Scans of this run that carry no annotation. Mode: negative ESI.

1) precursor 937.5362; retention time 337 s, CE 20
483.2162:1
526.1938:7
527.1855:2
528.1922:2
537.2208:1
538.2210:1
540.2139:2
541.2101:23
542.2127:10
543.2122:4
595.2279:1
612.2228:3
613.2281:6
614.2377:3
615.2679:1
891.5282:5
892.5309:3
893.5329:2
937.5349:100

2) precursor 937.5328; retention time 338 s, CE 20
468.1820:1
483.2109:1
526.1873:8
527.1894:4
528.1807:1
540.1686:1
540.2065:4
541.2108:24
542.2106:9
543.2164:5
544.3732:1
563.2018:1
595.2183:1
612.2274:4
613.2269:4
614.2281:2
615.2395:1
851.4770:1
891.5189:6
892.5289:4
893.5196:1
937.5327:100

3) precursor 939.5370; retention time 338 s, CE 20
526.1834:8
527.1848:9
528.1877:6
540.2055:4
541.2088:19
542.2112:27
543.2075:13
544.2135:4
581.2042:1
595.2230:1
612.2156:2
613.2117:2
613.2418:6
614.2095:3
614.2460:4
615.2216:1
891.5301:3
892.5331:9
893.5309:8
894.5317:3
937.5311:53
939.5377:100

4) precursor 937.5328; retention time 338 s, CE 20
483.2015:1
526.1864:8
527.1901:4
528.1703:1
528.1999:2
537.2013:1
539.1964:1
540.2039:4
541.0497:2
541.2104:22
542.2178:11
543.2094:4
554.2242:1
555.2266:1
595.1971:1
595.2289:1
596.2421:1
612.2227:3
613.2258:3
614.2489:1
615.2408:1
891.5347:5
892.5271:3
893.5293:3
937.5337:100

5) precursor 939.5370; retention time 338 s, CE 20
484.1943:1
526.1871:11
527.1930:8
528.1951:4
529.1801:2
536.2410:1
538.2140:1
540.1943:6
541.2099:23
542.2103:20
543.1948:5
543.2248:5
543.2636:2
544.2176:3
582.2045:2
592.1567:1
612.2364:2
613.2233:4
614.2152:3
615.2543:3
616.2380:1
646.9169:1
891.5190:5
892.5313:5
893.5269:6
894.5370:4
895.5298:2
924.1840:2
937.5355:49
937.8870:2
939.5379:100

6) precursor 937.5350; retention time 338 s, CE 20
483.1988:1
526.1843:7
527.1849:4
528.2035:1
537.2148:1
539.1899:1
540.2040:3
541.2118:21
542.2151:8
543.2140:5
596.2126:1
612.2277:4
613.2322:3
614.2216:2
615.2591:1
640.0710:1
891.5298:5
892.5214:4
893.5153:2
894.5031:1
895.5648:1
937.5351:100

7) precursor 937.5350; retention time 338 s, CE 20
407.3261:1
495.2071:1
509.1976:1
526.1841:7
526.2670:1
527.1978:3
528.2067:1
539.1874:1
540.1907:4
541.2092:19
542.2126:9
543.1839:1
543.2133:1
543.2580:1
553.2087:1
595.2326:1
612.2228:2
612.2510:1
613.2219:3
614.2346:2
849.5614:1
891.5187:4
892.5276:5
893.5474:2
894.5424:1
922.1047:1
937.5333:100

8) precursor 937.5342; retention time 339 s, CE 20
277.2195:1
483.2107:1
526.1900:6
527.1902:4
528.2043:1
539.1616:1
539.2125:1
540.2070:3
541.2111:23
542.2155:15
542.2913:2
543.2208:3
555.1894:1
565.1802:1
581.2050:1
612.2262:4
612.3333:1
613.2342:4
614.2354:3
891.4999:3
891.5538:5
892.5125:2
892.5516:6
893.5148:3
937.5378:100

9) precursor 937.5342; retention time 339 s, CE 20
465.0093:1
465.4484:1
526.1832:5
527.1860:2
528.1575:1
539.2043:1
540.2017:3
541.2119:20
542.2031:6
543.2151:3
555.2147:1
556.2264:1
563.1805:1
564.2012:1
565.1830:1
595.1877:1
596.2222:1
612.2255:3
612.3826:1
613.2493:3
614.2273:1
615.2433:1
891.5311:5
891.7847:2
891.9024:1
892.5181:6
893.5328:4
895.5243:1
937.5338:100

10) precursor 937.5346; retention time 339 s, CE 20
425.8191:1
483.2145:1
502.7592:1
526.1919:9
527.1874:5
528.1644:1
528.1979:1
539.2017:1
540.2037:4
541.2110:22
541.2758:1
542.1894:3
542.2178:12
543.2131:5
544.1995:1
567.1827:1
595.2092:1
597.2540:1
612.2150:3
613.1514:2
613.2305:5
613.2717:2
614.2382:2
682.8290:1
840.6179:1
853.4500:1
891.5197:4
891.5958:1
892.5151:3
893.5339:5
937.5339:100

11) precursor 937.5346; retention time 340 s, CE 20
288.7621:1
449.1308:1
485.2247:1
489.3467:1
509.1651:1
526.1901:4
527.1850:4
528.1928:2
538.2232:1
539.1819:1
540.1957:4
541.2125:24
542.2133:8
543.2236:4
612.2251:4
613.2200:1
614.2133:1
615.2525:1
849.5635:1
876.5092:1
891.5162:5
892.5288:5
893.5300:4
901.6049:1
920.8511:1
921.5477:1
937.5348:100

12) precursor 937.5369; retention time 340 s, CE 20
129.9308:1
455.4079:1
526.1837:4
527.1875:1
528.2212:1
536.2147:1
537.2164:1
539.2083:1
540.1991:4
541.2175:20
542.2119:16
542.7495:1
543.2180:6
543.5823:2
544.1918:2
563.1910:1
595.2402:1
600.2249:1
611.5532:1
612.2364:5
613.1923:2
613.2399:2
614.2123:1
818.8839:1
852.8167:1
886.5844:1
891.5309:3
891.5958:1
892.5232:4
893.5154:1
895.5247:2
923.0646:2
937.5360:100

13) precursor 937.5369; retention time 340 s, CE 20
187.8601:1
220.0227:1
221.9688:1
302.2277:1
422.3384:1
475.1176:1
482.1890:1
525.1494:4
526.1910:6
527.1915:6
539.2167:1
540.2089:4
541.2072:26
542.2103:14
543.2004:2
543.2236:4
563.1907:1
564.2046:1
567.1600:1
580.1856:1
612.2193:3
613.2292:3
614.2226:4
678.9083:1
849.3801:1
851.5515:1
875.7712:1
878.5882:1
891.5185:2
892.5242:4
893.4528:1
893.5417:4
895.0868:2
902.5562:1
922.2498:1
937.5320:100

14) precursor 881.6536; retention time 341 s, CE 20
123.1061:19
124.8830:20
180.0412:23
215.1589:19
277.2196:22
279.2296:22
280.2330:21
304.8398:24
334.0123:23
353.3575:19
372.2817:19
381.3595:24
381.3788:21
414.2321:24
421.1551:26
430.0818:19
533.2141:20
691.5041:28
797.6082:72
798.5696:19
825.5670:20
833.6268:22
834.8124:23
837.5201:44
838.6750:63
840.5418:100
841.5980:50
841.7373:26
842.5743:20
843.2141:27
846.5961:23
855.6412:21
863.5882:23
870.6170:19

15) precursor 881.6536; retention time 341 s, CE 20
119.0320:12
235.0906:13
279.2314:16
280.2339:12
293.2466:13
348.0957:10
368.3556:10
381.0791:9
381.3867:16
413.2281:10
502.1863:9
504.1530:9
517.3426:9
633.1721:9
664.2339:9
676.6447:10
725.5315:12
813.6299:17
835.6498:9
838.6891:54
867.6125:10
881.6496:100

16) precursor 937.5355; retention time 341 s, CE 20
411.2091:1
467.1817:2
485.8377:1
489.3476:1
519.9794:1
526.1882:12
527.0864:1
527.1731:1
527.2193:2
527.2822:3
528.1841:3
538.2444:1
540.1922:6
541.2076:19
542.1287:1
542.2098:18
543.2066:4
553.2031:1
563.1862:2
565.2035:1
582.1898:2
582.2208:1
583.5054:1
595.2158:1
599.2005:1
600.2218:1
605.0062:1
612.2128:2
613.2228:3
614.2137:2
676.0785:1
810.5651:1
891.5328:6
892.5289:6
928.5363:1
937.5314:100

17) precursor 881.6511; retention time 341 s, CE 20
129.9540:49
180.0549:33
201.0925:27
230.0896:27
251.7178:27
277.2147:100
279.2261:56
280.2365:87
294.2449:73
438.2674:27
517.3629:67
535.4031:30
618.6903:27
670.6185:32
673.0105:35
676.6157:29
689.4804:27
811.2048:27
812.5975:30
815.6411:33
822.6032:27
825.5640:44
840.7825:29
842.9485:38

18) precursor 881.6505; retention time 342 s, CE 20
134.8966:6
142.9229:6
201.1178:6
208.0439:9
229.9402:6
263.0805:10
271.7031:6
277.9913:6
278.2258:6
278.2434:9
279.2277:19
312.7742:6
326.9790:6
382.0807:6
428.9015:11
435.1292:9
488.7580:6
529.4744:6
615.9155:6
707.8859:6
838.6675:39
879.6697:9
881.6421:100

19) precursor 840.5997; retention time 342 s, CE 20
100.9336:14
101.0275:2
158.9765:100
159.9769:19
159.9940:3
279.2262:7
381.3705:3
436.4279:3
475.3250:8
659.6124:3
769.5456:7
838.6757:3

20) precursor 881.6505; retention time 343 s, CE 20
208.0418:13
209.9206:11
254.2989:8
264.0625:8
277.2360:9
279.2340:35
339.3313:9
339.9304:28
381.3586:54
552.3317:19
658.5812:12
838.6868:50
881.6413:100

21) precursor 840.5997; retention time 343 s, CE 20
100.9340:20
158.9767:100
159.9710:8
159.9823:10
160.9697:4
162.8965:3
422.4167:2
436.4333:2
677.6420:2
755.5505:2
838.6835:3

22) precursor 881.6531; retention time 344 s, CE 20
145.1897:10
199.1091:22
213.0218:14
240.0601:21
273.1935:10
353.3292:27
420.0099:10
487.8417:10
496.7635:10
721.6471:10
736.5205:10
766.9924:10
785.4892:10
806.4907:10
812.5822:10
820.6249:26
837.4465:19
838.5869:33
838.6748:100

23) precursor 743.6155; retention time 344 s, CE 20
157.8890:42
255.2356:94
261.2634:53
383.3616:32
386.2003:27
506.2722:39
509.2906:31
510.3228:100
586.6027:27
683.6375:68
696.4169:27
706.6305:27
743.6218:61

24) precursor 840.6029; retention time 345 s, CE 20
100.9343:37
101.9333:7
158.9753:100
159.9786:20
283.2386:17
339.3378:3

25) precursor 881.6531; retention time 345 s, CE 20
268.0058:10
279.2333:41
368.3792:14
381.3752:11
479.9425:14
488.4943:10
697.4057:20
702.5210:10
736.5463:19
813.6371:44
824.6090:24
829.6534:20
838.6801:56
879.6690:15
881.6538:100

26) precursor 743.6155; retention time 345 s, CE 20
151.5794:89
215.2362:89
279.2320:100
280.2225:100

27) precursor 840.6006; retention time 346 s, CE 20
100.9238:6
100.9335:14
152.9975:3
156.9756:4
158.9744:100
159.9731:12
159.9840:10
160.9733:3
279.2309:4
423.3945:3
475.3110:4
659.6555:4
677.6559:2
838.6524:3

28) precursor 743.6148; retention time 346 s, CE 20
117.9271:61
137.0074:100
255.2327:67
262.2872:31
279.7111:31
338.3427:33
437.8250:31
469.0628:31
508.2773:39
556.7879:31
641.8533:31
665.4178:31
682.6334:33

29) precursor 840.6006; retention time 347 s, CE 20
100.9286:40
101.9296:2
102.9379:2
152.9982:10
156.9794:7
158.9754:100
158.9959:2
159.0357:7
159.8826:4
159.9736:17
279.2253:2
339.3431:3
659.6135:2
755.5543:6
770.5266:4
824.5039:2

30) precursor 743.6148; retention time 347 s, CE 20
241.2115:64
277.2031:100
553.3027:61
640.9185:61
681.6067:71
743.6125:100

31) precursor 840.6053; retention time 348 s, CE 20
100.9300:5
100.9378:5
101.9310:2
125.0241:3
158.9730:100
159.0632:4
159.9757:4
160.9834:3
172.9376:3
222.8393:4
339.3317:3
349.8153:2
353.3402:4
475.3146:5
492.2745:3
738.5459:7
755.5602:5
799.5154:2

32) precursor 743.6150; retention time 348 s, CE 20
205.9970:100
302.0819:65
347.9116:85
509.9742:69

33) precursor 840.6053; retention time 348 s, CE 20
100.9300:20
101.9217:2
158.9745:100
159.9788:10
160.8903:4
309.3803:3
339.3341:2
339.3538:4
443.9139:6
475.3067:7
490.7443:2
550.2498:2
554.4488:2
653.3975:2
659.6194:2
660.6033:2
754.5318:3
769.4446:3
803.5002:3
822.4880:2
838.6838:3

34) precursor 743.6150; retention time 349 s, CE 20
278.2118:36
279.2278:32
283.2734:24
421.2377:24
507.2954:100
611.9445:24
681.6364:29

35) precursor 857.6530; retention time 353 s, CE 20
110.9917:22
119.0318:16
158.9762:50
159.9876:32
160.9804:16
266.2218:19
279.2254:17
288.7066:15
353.3572:20
360.9121:15
395.3869:18
729.7393:17
765.3430:25
778.6482:16
798.6285:21
800.6088:16
810.5483:19
831.6116:100
832.6383:42
839.6336:20
849.6415:17
853.6529:21
854.6334:22
857.6506:69

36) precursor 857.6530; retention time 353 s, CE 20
100.9306:50
158.9753:100
196.9261:31
233.7302:31
255.2296:87
279.2320:43
311.3062:59
311.8014:37
353.3264:89
397.4055:44
449.8250:37
535.3070:43
645.5847:63
664.8242:31
772.1094:46
796.5766:37

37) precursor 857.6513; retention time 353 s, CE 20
101.0229:31
101.9319:28
158.9814:36
160.9702:100
165.0795:27
255.2276:50
312.2953:27
529.3026:24
537.3827:28
755.0048:27
769.5840:65
770.5875:64
785.5577:23
808.5067:32
855.6762:39

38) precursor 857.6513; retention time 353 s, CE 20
134.8998:8
141.9536:9
159.9723:100
277.2176:39
279.2374:34
311.6798:8
414.8923:13
415.4343:14
416.3523:9
678.1646:8
788.3757:10
798.6208:19
813.5152:9
841.8743:8
857.6553:40

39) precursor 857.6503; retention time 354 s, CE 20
153.0005:5
158.9704:6
159.9784:7
160.9761:6
171.1111:5
179.9324:10
215.2251:4
256.2271:9
256.2502:4
279.2487:6
395.4028:4
402.4757:6
408.7812:5
457.1039:5
472.9951:4
735.6421:4
769.5636:10
772.6422:9
798.6385:4
799.2397:5
810.5108:5
811.6864:11
814.5620:7
825.6321:8
826.5821:4
831.5817:10
832.6281:8
842.6265:15
843.6346:5
857.6457:100

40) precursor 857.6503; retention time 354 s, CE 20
119.0334:6
129.8313:5
152.9897:7
163.1553:5
171.8641:5
176.0830:5
176.1603:15
255.2302:5
256.8540:19
367.3473:11
387.1418:8
451.4291:8
460.1931:5
518.5732:5
702.5210:6
742.5491:12
769.5411:7
808.5231:6
855.7070:22
857.6512:100

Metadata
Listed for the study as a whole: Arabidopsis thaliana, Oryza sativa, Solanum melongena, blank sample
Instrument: Waters XEVO-G2QTOF
Study: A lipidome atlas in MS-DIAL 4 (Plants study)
